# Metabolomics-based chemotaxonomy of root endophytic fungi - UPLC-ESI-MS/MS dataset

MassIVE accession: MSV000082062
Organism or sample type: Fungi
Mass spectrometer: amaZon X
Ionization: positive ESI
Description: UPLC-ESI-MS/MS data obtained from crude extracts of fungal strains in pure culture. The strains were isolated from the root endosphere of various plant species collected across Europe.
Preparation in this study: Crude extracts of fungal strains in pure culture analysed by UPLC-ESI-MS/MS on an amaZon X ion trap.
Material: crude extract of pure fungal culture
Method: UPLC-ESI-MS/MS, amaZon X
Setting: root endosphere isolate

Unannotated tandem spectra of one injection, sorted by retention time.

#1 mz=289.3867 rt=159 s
145.959	26
211.059	31
225.117	19
238.034	18
244.142	21
253.014	18
270.058	26
271.088	100
271.974	44
272.254	55

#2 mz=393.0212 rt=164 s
265.044	17
268.149	100
269.148	21
279.083	16
335.179	17
373.108	19
374.051	18
375.087	20
377.167	19
378.398	16

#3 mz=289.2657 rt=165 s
198.172	16
209.022	28
211.071	100
212.060	34
214.803	15
219.990	11
241.130	19
269.849	17
270.720	16
271.075	94

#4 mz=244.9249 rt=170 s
120.080	78
138.928	31
157.959	31
183.035	28
201.012	36
209.096	83
215.055	100
216.921	39
225.064	30
227.064	47

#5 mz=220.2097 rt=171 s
125.990	13
135.022	7
160.990	61
174.958	4
175.149	13
183.116	28
196.896	15
200.030	8
200.865	28
202.079	100

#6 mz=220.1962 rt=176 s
122.147	28
159.115	11
160.084	11
161.099	64
175.959	27
190.868	44
195.989	6
201.122	14
202.065	100

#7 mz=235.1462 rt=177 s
147.104	53
157.083	31
159.100	91
175.124	100
176.151	37
185.076	53
189.085	80
191.149	75
203.064	49
217.093	37

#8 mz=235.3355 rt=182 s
157.070	77
159.072	57
175.093	47
176.026	73
189.050	62
191.098	100
203.087	64
206.161	29
207.062	81
217.073	39

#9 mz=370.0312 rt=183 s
111.064	67
147.137	100
233.210	66
241.976	60
287.866	58
307.054	67
316.241	60
323.772	56
326.150	76
352.113	68

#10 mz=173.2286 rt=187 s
140.926	54
152.822	100

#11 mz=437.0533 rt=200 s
278.049	44
356.969	51
375.165	41
391.992	49
392.995	100
417.018	93
418.045	83
418.265	57
419.170	79
420.069	56

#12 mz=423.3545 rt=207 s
310.116	31
361.216	25
362.942	33
385.163	24
386.048	31
386.960	41
404.049	62
404.226	32
405.058	100
407.147	41

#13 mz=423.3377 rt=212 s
182.084	58
185.160	49
273.991	53
310.148	55
391.897	57
393.031	62
393.178	57
403.990	100
405.063	78
407.110	78

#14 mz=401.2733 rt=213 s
133.105	75
145.045	100
177.046	59
189.075	34
207.063	44
251.096	46
313.106	61
357.195	68
383.139	47
384.117	23

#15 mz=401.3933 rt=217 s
133.083	100
145.032	51
176.990	51
189.056	41
195.093	25
207.047	32
250.972	38
295.124	44
357.156	57
383.060	31

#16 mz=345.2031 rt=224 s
169.045	13
225.996	6
313.067	100
314.057	15
314.243	3
327.115	13
328.074	3
329.262	2

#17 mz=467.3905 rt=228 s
276.031	100
277.036	25
361.028	18
374.168	25
379.085	20
406.110	24
420.065	15
423.128	48
432.091	18
449.076	37

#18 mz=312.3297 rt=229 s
117.095	4
145.071	66
146.072	6
175.064	4
176.057	3
177.019	100
178.026	8
188.040	58
188.986	6
295.015	3

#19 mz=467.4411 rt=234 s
276.061	100
277.131	45
381.048	38
403.866	40
423.250	84
424.129	45
428.096	37
448.144	92
449.971	38
451.110	47

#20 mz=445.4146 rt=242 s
133.131	98
145.072	58
177.081	57
189.060	61
239.089	100
251.068	99
295.104	87
339.092	81
357.149	81
401.182	81

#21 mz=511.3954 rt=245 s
335.103	42
347.085	24
379.177	28
423.097	50
467.204	100
491.821	28
492.089	27
492.291	31
493.153	23
494.201	28

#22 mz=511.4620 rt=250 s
147.116	13
310.178	14
397.038	15
405.154	15
408.294	15
467.158	100
473.261	22
479.442	25
493.020	16
493.330	18

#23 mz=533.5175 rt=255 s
177.102	93
189.100	63
215.081	70
239.072	67
295.119	81
339.144	74
383.147	48
427.155	69
445.159	100
489.208	78

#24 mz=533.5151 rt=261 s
177.115	100
215.093	61
221.103	37
239.055	43
283.085	61
295.093	36
383.152	52
445.224	87
489.206	92
515.126	43

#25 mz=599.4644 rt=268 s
273.061	13
379.803	11
467.204	13
473.171	12
511.310	27
537.173	19
555.221	100
556.211	27
581.331	11
583.007	15

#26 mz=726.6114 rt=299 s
515.285	2
550.123	28
551.100	9
552.106	3
621.276	3
665.109	2
706.361	4
709.305	100
710.316	24
724.361	4

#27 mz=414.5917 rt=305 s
126.159	28
133.134	22
145.137	20
157.022	21
183.178	20
343.272	36
366.123	19
384.177	19
396.266	100
398.231	21

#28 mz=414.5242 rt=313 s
250.951	100
251.977	16
369.105	5
371.045	12
384.013	6
385.016	4
395.153	5
396.116	10
397.060	5
398.167	4

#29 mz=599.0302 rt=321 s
405.190	36
537.173	34
562.251	52
563.115	42
565.134	32
579.085	55
579.800	29
580.190	100
581.169	76
582.178	52

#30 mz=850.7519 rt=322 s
396.294	27
397.277	7
559.275	3
704.388	100
705.402	59
706.396	9
812.983	3
813.962	3
814.216	4
831.157	6

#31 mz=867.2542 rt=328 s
380.256	6
412.314	38
413.309	9
414.308	8
720.397	100
721.342	51
722.408	66
723.390	19
850.443	18
864.412	13

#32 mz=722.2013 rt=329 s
396.317	8
414.335	33
415.347	8
574.232	5
576.307	100
577.334	37
578.326	7
704.454	19
705.324	9
720.356	19

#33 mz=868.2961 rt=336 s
378.305	30
379.312	6
414.376	23
415.346	6
722.416	100
723.391	48
724.424	14
850.467	28
851.469	14
866.443	7

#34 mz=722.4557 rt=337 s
396.349	16
398.336	8
414.316	32
415.276	10
576.297	100
576.442	13
577.301	42
578.361	9
704.415	18
720.388	12

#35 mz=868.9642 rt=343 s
378.302	13
414.308	37
416.308	14
722.383	100
723.395	43
724.404	74
850.466	92
851.500	43
852.474	18
866.428	52

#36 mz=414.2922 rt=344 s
329.105	17
374.068	16
378.142	14
395.140	24
396.062	14
396.305	25
396.947	12
398.236	19
399.236	12
412.283	100

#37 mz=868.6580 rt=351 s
398.348	70
399.318	13
560.359	8
706.433	100
707.424	39
708.434	10
722.423	96
723.380	36
724.405	10
866.432	7

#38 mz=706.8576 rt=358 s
366.295	4
380.381	7
381.280	4
398.259	38
399.278	10
560.327	100
561.309	58
562.228	3

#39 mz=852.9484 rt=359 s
366.085	2
380.352	6
398.270	16
398.439	4
399.180	4
560.317	7
706.383	100
707.404	41
708.385	20

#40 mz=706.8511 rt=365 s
380.309	4
398.343	36
399.310	11
560.358	100
561.322	38
562.287	6
704.311	4

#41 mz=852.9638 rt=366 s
380.317	4
398.335	23
399.340	7
560.351	3
706.411	100
707.374	45
708.400	13

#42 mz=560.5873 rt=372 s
380.346	17
384.323	7
398.314	100
399.378	22
400.201	7
462.121	7
526.189	12
541.171	8
542.172	15
543.142	9

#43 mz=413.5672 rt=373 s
157.083	16
169.098	11
195.129	12
209.058	15
251.114	24
382.275	68
383.323	11
394.293	34
396.274	100
397.168	36

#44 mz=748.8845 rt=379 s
398.287	41
426.349	15
560.331	73
561.393	25
588.324	100
589.304	30
602.279	20
603.378	18
688.398	69
689.410	17

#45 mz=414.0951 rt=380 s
173.067	3
267.115	8
382.199	4
394.245	6
395.310	5
396.294	78
397.285	40
398.288	7
410.239	4
412.274	100

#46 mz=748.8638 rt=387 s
398.305	36
399.321	15
560.316	69
561.337	36
588.331	100
589.330	45
602.364	31
688.370	67
689.390	27
732.444	43

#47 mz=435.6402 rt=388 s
123.062	100
277.170	11
307.081	12
374.185	11
389.020	15
407.223	12
416.154	40
417.203	30
418.150	25
419.228	28

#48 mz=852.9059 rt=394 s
398.320	26
399.323	6
560.336	3
706.406	100
707.401	48
708.431	8
788.140	3

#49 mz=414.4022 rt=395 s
145.101	3
150.149	7
164.160	9
197.039	3
269.192	5
378.280	12
379.297	4
396.304	100
397.301	21
398.230	5

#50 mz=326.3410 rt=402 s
198.103	100
199.102	13
258.053	16
259.074	2
270.087	22
271.094	5

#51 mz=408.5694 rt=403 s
155.128	29
173.121	40
277.232	37
295.262	39
347.165	36
361.148	51
378.281	29
389.381	65
390.232	100
391.056	55

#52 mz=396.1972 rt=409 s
150.113	40
152.157	54
157.133	33
164.118	71
166.131	100
171.089	39
213.185	21
325.295	26
380.287	30
381.291	40

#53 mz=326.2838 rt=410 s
197.138	13
198.098	100
199.104	34
265.175	13
270.056	16
272.116	12
280.189	16
306.122	14
307.093	36
316.022	12

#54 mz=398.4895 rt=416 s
126.106	46
147.191	30
157.097	44
185.192	51
197.075	33
201.247	32
219.113	100
321.178	48
327.356	75
383.208	33

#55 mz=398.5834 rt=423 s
142.095	46
157.004	29
159.132	78
253.073	26
269.121	26
327.254	100
380.193	42
382.325	73
383.270	50
396.250	57

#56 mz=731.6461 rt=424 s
491.311	2
493.322	3
509.276	8
625.257	5
647.323	7
671.300	100
672.257	35
673.328	7
712.285	3

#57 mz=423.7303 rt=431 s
203.035	100
261.160	16
273.065	17
295.129	13
379.144	21
388.227	30
404.259	36
405.234	80
406.224	31
407.195	24

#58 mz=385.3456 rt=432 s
198.049	36
213.150	33
216.058	24
239.127	18
293.169	52
326.243	25
342.225	20
350.293	16
366.287	25
367.220	100

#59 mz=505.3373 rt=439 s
358.234	13
359.202	49
360.189	10
377.227	78
378.210	12
460.253	100
461.239	35
487.236	10
488.241	93
489.196	93

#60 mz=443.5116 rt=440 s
164.119	37
233.201	9
261.151	100
262.184	13
396.303	11
407.271	11
424.171	17
425.214	33
426.174	16
427.228	22
